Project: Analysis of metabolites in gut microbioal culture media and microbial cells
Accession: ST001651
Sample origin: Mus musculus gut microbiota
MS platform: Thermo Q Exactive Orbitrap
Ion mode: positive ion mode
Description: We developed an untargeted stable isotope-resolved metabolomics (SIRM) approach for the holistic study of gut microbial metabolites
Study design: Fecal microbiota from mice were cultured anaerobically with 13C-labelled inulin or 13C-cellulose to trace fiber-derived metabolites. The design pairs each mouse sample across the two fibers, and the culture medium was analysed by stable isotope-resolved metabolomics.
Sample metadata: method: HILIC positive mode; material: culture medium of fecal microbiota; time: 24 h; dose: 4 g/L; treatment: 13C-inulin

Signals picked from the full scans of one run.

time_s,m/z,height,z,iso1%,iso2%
203,79.0218,7.3e5,-,-,-
204,276.0531,8.4e5,-,-,-
205,330.0314,1.0e6,-,-,-
208,204.1503,2.2e6,-,-,-
208,206.1570,2.2e6,1,16,-
208,202.1436,2.1e6,1,23,-
208,102.1281,1.9e6,-,-,-
208,240.1411,9.7e5,1,18,-
208,379.1708,8.0e5,-,-,-
208,238.1341,6.9e5,-,-,-
210,113.1076,2.2e6,-,-,-
210,236.1278,8.6e5,-,-,-
210,200.1279,6.8e5,-,-,-
210,205.1537,6.5e5,-,-,-
211,298.0594,4.5e6,1,14,18
211,393.1711,8.9e5,-,-,-
213,242.0477,9.6e5,-,-,-
213,497.1287,9.2e5,-,-,-
213,169.0858,8.5e5,-,-,-
213,232.0635,6.5e5,-,-,-
214,260.0372,3.4e6,-,-,-
214,318.0224,1.1e6,1,27,18
214,116.1072,7.5e5,-,-,-
214,493.1881,7.0e5,-,-,-
215,261.0405,1.2e6,-,-,-
217,465.1567,6.1e6,1,3,14
217,345.0532,2.7e6,1,18,-
217,464.1534,1.7e6,-,-,-
217,448.1300,1.4e6,-,-,-
217,365.1812,1.3e6,1,23,-
217,320.0292,1.2e6,-,-,-
217,385.2179,1.1e6,-,-,-
217,316.0158,8.9e5,1,24,-
217,87.1003,6.8e5,-,-,-
218,245.1856,1.6e6,-,-,-
218,194.1029,7.5e5,-,-,-
223,266.0874,6.9e6,1,13,17
223,522.3778,4.7e6,1,30,10
223,183.0915,3.8e6,-,-,-
223,114.0916,3.4e6,-,-,-
223,160.0789,2.1e6,-,-,-
223,204.1228,2.0e6,1,18,22
223,370.0307,9.9e5,1,23,-
223,135.1015,8.5e5,-,-,-
223,270.1010,8.4e5,-,-,-
223,466.3514,6.4e5,-,-,-
224,100.0761,5.4e6,1,5,-
224,190.1346,4.0e6,-,-,-
224,286.0504,3.5e6,1,23,14
224,284.1388,2.8e6,1,26,-
224,436.3412,2.7e6,1,30,-
224,224.0737,1.8e6,-,-,-
224,191.1380,1.8e6,-,-,-
224,328.3203,1.2e6,1,25,-
224,224.1188,1.2e6,-,-,-
224,325.0604,1.1e6,-,-,-
224,144.1293,1.1e6,-,-,-
224,139.0753,9.3e5,-,-,-
224,202.0465,9.1e5,-,-,-
224,259.1648,8.9e5,-,-,-
224,351.3231,7.8e5,-,-,-
224,142.1226,7.8e5,-,-,-
224,158.1175,7.5e5,-,-,-
224,170.1173,7.3e5,-,-,-
224,134.1086,6.4e5,-,-,-
225,288.0572,3.6e6,-,-,-
225,279.2314,3.3e6,-,-,-
225,284.0438,2.8e6,1,19,-
225,88.0762,1.6e6,-,-,-
225,225.1885,1.2e6,-,-,-
225,207.1781,9.1e5,-,-,-
227,239.1387,2.2e6,-,-,-
227,366.3341,2.1e6,-,-,-
227,289.1388,1.6e6,-,-,-
227,365.0794,1.4e6,-,-,-
227,304.0068,1.1e6,-,-,-
227,356.2173,9.3e5,-,-,-
227,348.2738,9.3e5,-,-,-
227,365.3308,8.8e5,-,-,-
227,313.2865,8.3e5,-,-,-
227,246.2424,6.9e5,-,-,-
228,433.1847,6.8e6,-,-,-
228,147.0552,6.5e6,-,-,-
228,170.0745,5.2e6,-,-,-
228,468.2813,2.2e6,-,-,-
228,432.1813,2.2e6,-,-,-
228,300.2891,2.2e6,-,-,-
228,387.2057,2.2e6,-,-,-
228,416.1580,2.1e6,-,-,-
228,124.0758,1.4e6,-,-,-
228,354.2015,1.2e6,-,-,-
228,364.3181,1.1e6,-,-,-
228,226.1798,9.4e5,-,-,-
228,341.1020,6.9e5,-,-,-
230,169.0759,6.1e6,-,-,-
230,116.0803,3.7e6,-,-,-
230,310.1180,3.0e6,-,-,-
230,397.2111,1.6e6,-,-,-
230,109.0763,1.2e6,-,-,-
230,186.1123,7.6e5,-,-,-
